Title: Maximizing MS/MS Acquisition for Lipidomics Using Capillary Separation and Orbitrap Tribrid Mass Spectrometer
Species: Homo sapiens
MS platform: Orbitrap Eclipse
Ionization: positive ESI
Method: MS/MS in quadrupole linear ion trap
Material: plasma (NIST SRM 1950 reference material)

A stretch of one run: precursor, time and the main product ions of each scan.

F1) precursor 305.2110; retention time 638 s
strong (>30%): 164.0450
medium (5-30%): 69.0230 80.9641 85.1151 97.0990 109.0820 111.1120 112.0310 119.1370 121.0560 123.0130 135.0320 165.0680 174.9870 202.0940 269.1820 287.1510
weak (<5%): 145.0860

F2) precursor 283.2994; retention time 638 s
strong (>30%): 88.0340 142.0441
medium (5-30%): 54.9671

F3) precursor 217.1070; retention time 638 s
strong (>30%): 95.0311 140.9561
medium (5-30%): 76.9781 105.0571 159.0710 165.0590 177.0730 203.1360
weak (<5%): 91.0980 107.0940 121.1020 135.0511 145.1131 161.0740 162.9500 172.9590 191.0701 201.1230

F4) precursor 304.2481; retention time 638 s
strong (>30%): 68.9700 111.1210 113.0201
medium (5-30%): 98.9940 143.0491 181.8950 215.1410 258.2400 286.1720
weak (<5%): 57.0820 57.9210 71.0750 102.1110 141.9570 161.0100 212.1040 251.0540 287.0750

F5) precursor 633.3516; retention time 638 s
strong (>30%): 123.0490 202.1250 216.1990 325.7760 419.3130 425.7491 426.1721 526.3780
medium (5-30%): 284.2941 312.9510 384.7040 391.8470 432.7120 452.9680 485.0661 533.3950 539.5610 615.2700

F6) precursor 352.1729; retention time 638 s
strong (>30%): 99.0360
medium (5-30%): 81.0330 85.0500 123.1020 124.0680 142.9801 184.1080 193.7810 202.1370 203.0981 212.1150 285.2281 296.2480 335.3290
weak (<5%): 100.9140 144.8951 172.9230 227.2661

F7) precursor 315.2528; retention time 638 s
strong (>30%): 54.9551 57.0250 81.0780 84.9561 91.0820 92.0170 121.0020 123.1150 139.0201 149.0620 203.0810 226.1490
medium (5-30%): 71.0740 151.0090 185.0640 187.0960 225.1050 255.0950

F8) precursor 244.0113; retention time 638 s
strong (>30%): 54.9361 83.1090 226.1151
medium (5-30%): 57.0570 69.0190 73.0380 84.9410 95.1190 97.0530 102.0330 103.0171 107.1421 123.1101 144.1140 160.0401 163.0701 180.1400 215.9930

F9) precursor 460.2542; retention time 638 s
strong (>30%): 123.1040 148.9860 167.0461 167.9220 216.1170 221.0240 222.0780 225.1550 226.0721 239.1730 240.0830 246.1080 299.0150 299.9670 360.0641
medium (5-30%): 119.1341 133.0910 202.0430

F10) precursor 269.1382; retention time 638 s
strong (>30%): 54.9961 56.9420 99.0291 100.0320 138.0970
medium (5-30%): 71.0110 81.0211 82.9991 94.9891 97.0611 97.9491 109.0660 121.1310 123.1341 158.0670 195.9341 200.0810 252.0751

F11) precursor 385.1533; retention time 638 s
strong (>30%): 223.1000 224.9750 227.0370 241.1310
medium (5-30%): 73.0290 123.0891 149.0251 167.0461 169.0040 197.0930 221.1120 222.0210 226.0170 239.0380 296.9910 298.9960 301.0370 369.1320

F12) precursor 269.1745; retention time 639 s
strong (>30%): 99.0910
medium (5-30%): 54.8911 56.9200 68.9950 81.0020 83.0630 97.0590
weak (<5%): 71.0840 85.0560 95.0760 109.1131 111.0390 121.0171 123.0910 135.1150 164.9760 222.9821 251.1560

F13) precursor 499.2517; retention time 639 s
strong (>30%): 102.0421 123.1070 216.0271 285.2990 392.2690 481.2251
medium (5-30%): 81.0600 132.9550 159.0570 177.0490 193.0910 202.1060 211.1771 237.1841 255.1890 284.7331 298.2171 312.0181

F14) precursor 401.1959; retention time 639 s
strong (>30%): 105.0441 119.1090
medium (5-30%): 83.0681 111.0831 123.0671 133.0481 137.0870 179.0761 197.1150 202.1150 209.0251 210.9921 213.1580 215.0940 271.0750 355.3340 383.0890 383.4590

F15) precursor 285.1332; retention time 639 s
strong (>30%): 55.0140 56.9940 66.9400 84.0271 85.1030 88.0670 95.0260 98.9641 142.0390 143.1620 143.9621 159.9010 161.0420 202.0920 215.9930 243.1171 267.0750 269.0121

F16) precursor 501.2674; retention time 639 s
strong (>30%): 101.9960 122.9690 181.0780 211.0000 239.1470 254.9010 294.9350 394.2590 401.2231 465.5081 483.2600
medium (5-30%): 132.9200 197.1720 199.0470 207.1110 334.2180 383.8000 443.3100

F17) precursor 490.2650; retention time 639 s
strong (>30%): 88.0690 98.9901 102.0181 108.9710 119.1211 120.1320 123.0880 129.1201 132.9650 135.1540 246.2541 281.1000 390.2281 402.2151 420.0730 430.2671 444.1920 473.0921

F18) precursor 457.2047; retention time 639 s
strong (>30%): 102.1050 121.0710 123.0451 132.9860 137.0601 202.1090 246.1201
medium (5-30%): 119.0380 140.0480 181.1051 184.1121 192.8490 341.1020 357.1731 369.0161 383.1200 385.3831 439.3560

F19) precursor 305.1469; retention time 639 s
strong (>30%): 163.9881
medium (5-30%): 69.0151 85.0570 95.1340 102.1111 109.1401 111.1000 119.0520 121.0101 123.0311 124.9561 145.0340 165.0270 202.0611 245.2770 247.1520 259.2250 287.2280

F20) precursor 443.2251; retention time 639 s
strong (>30%): 133.0271 221.1411 239.0470 299.0840
medium (5-30%): 72.9700 73.9860 91.0630 119.0611 122.9801 134.9620 147.0610 149.0850 167.0020 197.0351 237.2130 255.0800 284.9401 355.0340

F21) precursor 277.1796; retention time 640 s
strong (>30%): 148.9200
medium (5-30%): 57.0300
weak (<5%): 58.9101 60.9111 69.0441 80.9690 86.9801 95.0671 107.0881 109.1160 121.0760 123.0390 132.9821 135.0971 167.0300 218.9980 261.0820

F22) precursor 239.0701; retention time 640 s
strong (>30%): 57.0000 68.9480 73.0800 89.0570 91.0270 105.0181 109.0690 123.1220 133.1091 179.0300 221.1400
medium (5-30%): 58.9940 95.0751 121.0220 137.0880 163.1370 164.9960 193.1341

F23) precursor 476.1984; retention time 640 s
strong (>30%): 123.0640 149.0491 151.0490 202.0350 225.0150 228.1220 239.1510 240.1131 241.2060 285.1521 296.9971 298.0460 299.3461 300.9790 302.1280 371.1931 372.1120 461.3831

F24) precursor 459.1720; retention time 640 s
strong (>30%): 123.1200 132.9231 149.0030 167.0700 216.0910 221.1371 225.0060 226.0160 240.0030 246.1160 298.9920 300.0851 360.1291
medium (5-30%): 102.0130 159.0811 222.0230 227.9910 238.8291

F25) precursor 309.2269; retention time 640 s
strong (>30%): 221.1201 224.9991 238.9990
medium (5-30%): 56.9120 71.0570 73.0130 83.0990 91.0831 123.0830 146.9501 209.0710 227.0280 251.1240
weak (<5%): 85.0260 95.0460 97.0951 110.9420 237.1510

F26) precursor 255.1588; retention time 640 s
strong (>30%): 56.9211 109.1460 195.1071
medium (5-30%): 54.9560 68.9560 81.0530 90.9721 95.1151 107.0520 123.0780 135.0380 137.0901 139.0010 149.1120 151.0860 166.9921 191.2110 199.1530

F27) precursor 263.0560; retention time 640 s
strong (>30%): 221.0840
medium (5-30%): 95.0971 123.0841 135.0550 149.0350 163.0111 164.0530 165.0831 217.0600 244.9470 245.2670
weak (<5%): 56.9470 69.0231 81.0770 109.0490 133.1290 202.9780 207.0170

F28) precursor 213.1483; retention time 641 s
strong (>30%): 54.9150 57.0051 69.0220 81.0800 83.0360 93.0050 95.1090 99.0540 109.1050 130.9890
medium (5-30%): 97.1191 107.0400 120.9821 135.0510 141.1040 149.0360 171.1770 185.0311

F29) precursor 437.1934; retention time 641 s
strong (>30%): 80.9750 123.0920 202.1120 216.1270 250.0551 256.0831 419.1801
medium (5-30%): 83.0760 84.0720 99.0000 143.0760 159.0280 215.0931 284.9590 324.1691 335.0300 346.2420 365.7831

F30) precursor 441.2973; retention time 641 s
strong (>30%): 99.0130 352.0150 441.2950
medium (5-30%): 102.0571 123.0920 140.0391 184.0620 202.1500 315.0840
weak (<5%): 119.1070 133.0150 137.0351 179.1870 181.1120 235.1410 284.9301 381.3700 422.8930

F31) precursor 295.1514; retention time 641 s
strong (>30%): 225.0730
medium (5-30%): 56.9520 72.9930 91.0930 221.1051 227.0491 277.1790
weak (<5%): 58.9911 80.9930 85.0280 95.0870 123.1360 133.0970 137.1210 175.0650 193.1700 228.8931 239.1160

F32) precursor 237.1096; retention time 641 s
strong (>30%): 56.9410 58.9531 80.9690 90.9671 95.0460 97.0770 105.0610 107.1260 109.1300 123.0430 135.0811 163.1500 173.0980 177.1000 179.0440 181.0121 191.1530 219.2210

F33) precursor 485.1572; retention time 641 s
strong (>30%): 102.1390 184.1740 202.0551 385.2921
medium (5-30%): 84.0330 123.0820 237.1720 245.1570 255.0060 284.0810 285.1031 302.1750 324.2551 337.1461 399.2841 429.1241 467.2560 468.1630

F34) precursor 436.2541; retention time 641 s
strong (>30%): 436.2501
medium (5-30%): 70.9380 97.1230 98.9750 101.0991 113.0300 123.0631 141.0710 142.9261 202.0891 209.1400 284.1981 285.2381 293.0891 313.1750 334.6880 401.0580 418.2730

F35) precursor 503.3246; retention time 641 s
strong (>30%): 86.1140 121.1050 148.9730 299.0980 467.2990
medium (5-30%): 72.9660 102.0090 166.9401 271.2541 281.1460 344.9020 358.8510 415.0860 415.4290 440.4510 467.7200 485.0210 485.4850

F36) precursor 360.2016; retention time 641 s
strong (>30%): 99.0750 100.0670 102.1101 105.0201 123.0450 159.0190 163.1080
medium (5-30%): 54.9060 85.0121 96.9530 101.0361 109.1330 115.1400 142.0021 202.1760 216.0170 270.9940 325.3951

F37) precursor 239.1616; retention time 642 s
strong (>30%): 56.9781 73.0080 91.0650 104.9930 179.0340 221.0290
medium (5-30%): 58.9491 69.0640 81.0320 85.0290 89.0420 95.0910 109.0780 123.0090 132.8871 160.9650 165.0240 193.1480

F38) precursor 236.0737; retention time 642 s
strong (>30%): 56.9470 180.1060 219.0240
medium (5-30%): 55.9260 57.9690 58.9710 77.0400 95.1290 102.0530 104.1220 104.9130 108.0300 136.0880 140.9781 162.0480 208.0150 218.1810 220.2491

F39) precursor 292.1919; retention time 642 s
strong (>30%): 57.0360 81.0741 94.9291 121.0551 122.1111 123.1100 143.0660 145.1430 180.0991 201.8660 202.2120 216.0281 274.1740
medium (5-30%): 58.0340 98.9950 115.0370 185.1380 249.9580

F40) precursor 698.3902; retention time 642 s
strong (>30%): 149.0390 221.1310 225.0460 239.0950 295.0991 298.9791 369.0840
medium (5-30%): 73.0480 102.1090 119.1350 123.1360 167.0090 227.0461 281.0421 313.0981 355.0211 498.3760 598.2630

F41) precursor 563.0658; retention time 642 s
strong (>30%): 72.9710 119.0801 148.9890 266.9771 269.8331 297.0340 324.2340 341.2450 385.0991 401.0370 435.8520 474.8320 503.2190 527.3720 545.0920
medium (5-30%): 81.0270 123.1020 229.1111

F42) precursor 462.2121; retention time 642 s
strong (>30%): 358.9840 429.1190
medium (5-30%): 72.9621 91.0541 133.0880 148.9810 166.9710 341.0251 445.1800
weak (<5%): 119.0420 123.0740 147.0411 223.0830 224.9121 227.0101 297.2321 298.1471 343.1170

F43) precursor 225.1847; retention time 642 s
strong (>30%): 54.9121 80.9871
medium (5-30%): 79.0331 105.0880
weak (<5%): 56.9111 68.9670 95.0580 99.0501 109.0950 123.0760 141.0350 147.0220 151.0580 164.9950 169.0660 197.0540 207.1900 209.0810

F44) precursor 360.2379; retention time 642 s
strong (>30%): 99.1111 99.9680 101.0091 102.1160 162.9630
medium (5-30%): 54.9620 81.0740 84.9070 105.1210 114.9900 141.9470 155.0421 202.0230 269.1380 269.9621 271.2361 325.8410 342.0250

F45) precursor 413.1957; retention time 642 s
strong (>30%): 133.0690 413.1950
medium (5-30%): 71.0780 85.0731 111.0980 119.1031 121.0060 123.0320 128.9950 135.1051 142.8610 151.0641 189.0440 209.0250 251.0231 267.3330 301.1700 395.0130

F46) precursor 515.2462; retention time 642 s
strong (>30%): 123.0460 137.0960 179.0320 253.1950 255.0970 469.2460
medium (5-30%): 82.9281 120.9780 194.9530 297.3141 327.2810 398.9191 413.2110 414.2141 455.2570 456.3281 480.0741 497.2681

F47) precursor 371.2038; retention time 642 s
strong (>30%): 72.9691 91.1141 101.0431 111.0270 129.0320 147.0900 285.0140
medium (5-30%): 56.9330 70.9960 149.0170 151.0550 167.0280 169.0440 268.8780 299.0450 301.0190 355.0201 371.2040

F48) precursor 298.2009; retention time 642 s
strong (>30%): 133.0031 134.0310
medium (5-30%): 57.0140 73.0070 81.0541 84.0091 99.0001 105.0540 109.0690 123.0810 149.1210 165.1550 165.9480 166.9871 227.0921 227.8080 228.1260 280.2240

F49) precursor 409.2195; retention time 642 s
strong (>30%): 229.0250 271.0010 409.2191
medium (5-30%): 102.1301 123.0080 133.0390 181.0790 184.9050 237.1321 335.3771 349.1371 351.1511 367.0330 373.3011 391.1680
weak (<5%): 143.0911 159.1201 235.2391

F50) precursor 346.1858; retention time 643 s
strong (>30%): 102.0370 123.0260 144.9890 246.0981
medium (5-30%): 57.0100 62.0080 80.9410 83.9920 85.0490 99.0161 108.0540 188.0661 188.9710 201.8880 202.2150 206.0920 268.9411 300.1520

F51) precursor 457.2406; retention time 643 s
strong (>30%): 102.0151 123.0601 133.0241 137.0890 184.0621 202.0180 334.7010 335.2591
medium (5-30%): 99.0260 121.0450 165.0160 197.0160 199.9831 246.0871 284.2670 297.8800 309.1831 329.1620

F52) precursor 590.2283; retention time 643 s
strong (>30%): 142.0710
medium (5-30%): 88.0790 449.4331
weak (<5%): 202.1001 296.8160 382.9111 413.3700 432.8910 434.9801 438.2921 448.7670 460.1610 461.3020 468.1050 485.3840 528.8221 553.8560 555.3071

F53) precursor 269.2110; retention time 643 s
strong (>30%): 54.9120 99.0250
weak (<5%): 57.0061 69.0201 70.9981 78.9971 81.0730 83.0190 85.0970 95.0310 109.0601 111.1250 123.0570 125.1290 135.0141 137.1740 165.1041 251.1030

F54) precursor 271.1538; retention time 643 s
strong (>30%): 56.9801 88.1050 130.1120 142.0950 159.0130 197.1290
medium (5-30%): 54.9091 80.9941 95.0300 99.0860 101.1280 109.1251 121.0580 153.0430 169.1260 211.0910 215.1420 252.9880

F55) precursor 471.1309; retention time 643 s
strong (>30%): 123.0580 133.0731 184.0520 371.1641 453.1100
medium (5-30%): 80.9941 84.9620 124.1020 143.1801 202.0320 223.1131 255.3120 302.2301 310.9240 418.3310 424.4141 425.1510 454.2771

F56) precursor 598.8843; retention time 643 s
strong (>30%): 102.1210 123.0591 202.0151 246.1720 283.9420 285.1841 339.1100 426.2130 448.3551 476.7610 477.2960 498.5140 540.9871 541.7350 548.4860
medium (5-30%): 216.0640 485.1960 548.8491

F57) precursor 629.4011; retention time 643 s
strong (>30%): 83.9010 102.0760 123.1590 184.1290 246.1110 260.1721 328.1570 371.1501 385.2730 493.2081
medium (5-30%): 297.2050 429.3660 446.2330 529.2061 531.6860 534.1570 568.5471 601.2711

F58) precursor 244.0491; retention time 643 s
strong (>30%): 54.9540 83.0390 180.0950 226.1810
medium (5-30%): 56.9540 73.0001 81.0180 84.9490 95.0550 97.0551 111.9970 121.0440 144.0440 159.8970 163.1310 198.1781 208.1861 216.1260

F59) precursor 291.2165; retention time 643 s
strong (>30%): 56.9211 121.0881 197.0560
medium (5-30%): 58.9880 81.0300 96.9700 104.9090 107.0520 109.0990 118.9840 123.1080 132.8760 213.0570 231.0981 233.0080 245.2710 263.0240 273.1330

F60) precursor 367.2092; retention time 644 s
strong (>30%): 203.0970 244.0220
medium (5-30%): 120.9741 123.0770 226.0181 307.1830 349.1851
weak (<5%): 58.9120 85.0850 138.9541 143.0661 163.1590 183.9850 202.0851 235.0220 262.0020 308.2440 326.0730

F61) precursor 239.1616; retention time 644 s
strong (>30%): 57.0341 72.9611 90.9730 95.0940 111.0690 212.0100 222.1040
medium (5-30%): 58.0160 69.0480 71.9781 86.0780 89.0820 91.9530 128.0571 137.9940 166.1550 197.9760 223.0230

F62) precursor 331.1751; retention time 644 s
strong (>30%): 98.9890
medium (5-30%): 54.9890 81.0901 91.0091 92.0621 108.0580 109.0030 117.0560 148.9350 175.0261 176.9671 202.1241 228.9461 237.9030 270.9620 285.3290 302.9531 313.1461

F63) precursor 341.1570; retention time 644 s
strong (>30%): 72.9980 91.0470 99.0971 177.0280
medium (5-30%): 54.9280 122.9950 132.9720 165.0230 325.0010
weak (<5%): 80.9870 85.0421 95.0560 137.1020 208.9951 267.0830 269.0490 295.0980 323.0920

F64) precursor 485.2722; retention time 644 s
strong (>30%): 184.1220 202.1331
medium (5-30%): 123.0820 133.0781 255.0040 284.2471 285.1841 294.9740 302.1020 337.1390 359.0890 366.1090 369.1681 384.9800 385.3610 429.0780 438.9460 467.2180

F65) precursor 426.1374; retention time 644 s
strong (>30%): 203.0741
medium (5-30%): 56.9811 71.0380 139.1400 185.1190
weak (<5%): 68.9581 81.0830 92.9910 97.0460 111.0780 119.0640 123.0810 131.0980 133.0220 149.0410 157.0080 167.0560 202.1380

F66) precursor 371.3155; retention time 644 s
strong (>30%): 73.0120 91.0630 111.0650 284.9630 286.9450 355.1530
medium (5-30%): 102.0070 123.0890 146.9750 148.0611 149.1350 159.1710 167.1120 176.0320 271.1350 313.1561 356.8520 357.2060

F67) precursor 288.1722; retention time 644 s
strong (>30%): 56.9760 73.9970 158.9500 202.9790 215.0980
medium (5-30%): 69.0910 84.9440 86.1210 95.1230 98.9170 123.0650 135.0180 136.9731 156.1050 169.0461 202.0321 270.1350 271.0870

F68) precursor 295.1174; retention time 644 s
strong (>30%): 225.0320
medium (5-30%): 57.0170 73.0390 91.0691 221.1160 227.0060 277.2150
weak (<5%): 81.0040 84.9910 95.1021 123.1470 135.0740 137.0800 149.0470 179.1061 193.0980 222.0680 249.0000

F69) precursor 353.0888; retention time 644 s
strong (>30%): 99.0041 123.1361 164.9310 189.0470
medium (5-30%): 56.9530 81.0590 83.0560 100.0490 109.1100 121.0461 132.9250 181.0410 221.1190 235.0561 265.0861 279.1010 293.0540 335.2900

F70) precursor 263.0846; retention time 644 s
strong (>30%): 163.9310 221.0020
medium (5-30%): 81.0050 95.0250 123.1560 133.0910 135.0831 162.9670 165.0240 202.9650 205.1220 245.1380
weak (<5%): 56.9961 107.0980 109.1390 121.1270 137.0141 149.1410

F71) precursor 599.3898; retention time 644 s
strong (>30%): 123.0890 184.2350 216.1780 298.2310
medium (5-30%): 102.0991 166.0920 202.0380 285.0391 302.2961 376.6530 385.1920 411.2081 469.7941 499.2670 499.6741 526.8390 549.2390 581.2660

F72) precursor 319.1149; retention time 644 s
strong (>30%): 121.0390 225.0030
medium (5-30%): 54.9310 80.9611 85.0240 95.1290 98.9351 112.9790 123.0450 135.0551 143.0980 149.0310 157.0831 164.9710 202.0960 203.0390 273.0861 301.0710

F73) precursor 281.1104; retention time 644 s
strong (>30%): 56.9791 91.0960 117.0750 135.0140 137.0000 162.9671 163.9950 164.8421 264.8490 267.0690
medium (5-30%): 73.0721 95.0870 99.0570 107.0610 121.0250 123.1400 150.8370 265.1511

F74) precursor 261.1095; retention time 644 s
strong (>30%): 56.8910 82.9901 107.0980 121.1020 123.1001 133.1161 135.0190 137.1071 149.0970 159.0810 159.9020 161.0351 165.1051 191.0541 215.8640 219.1690 243.2440
medium (5-30%): 218.0141
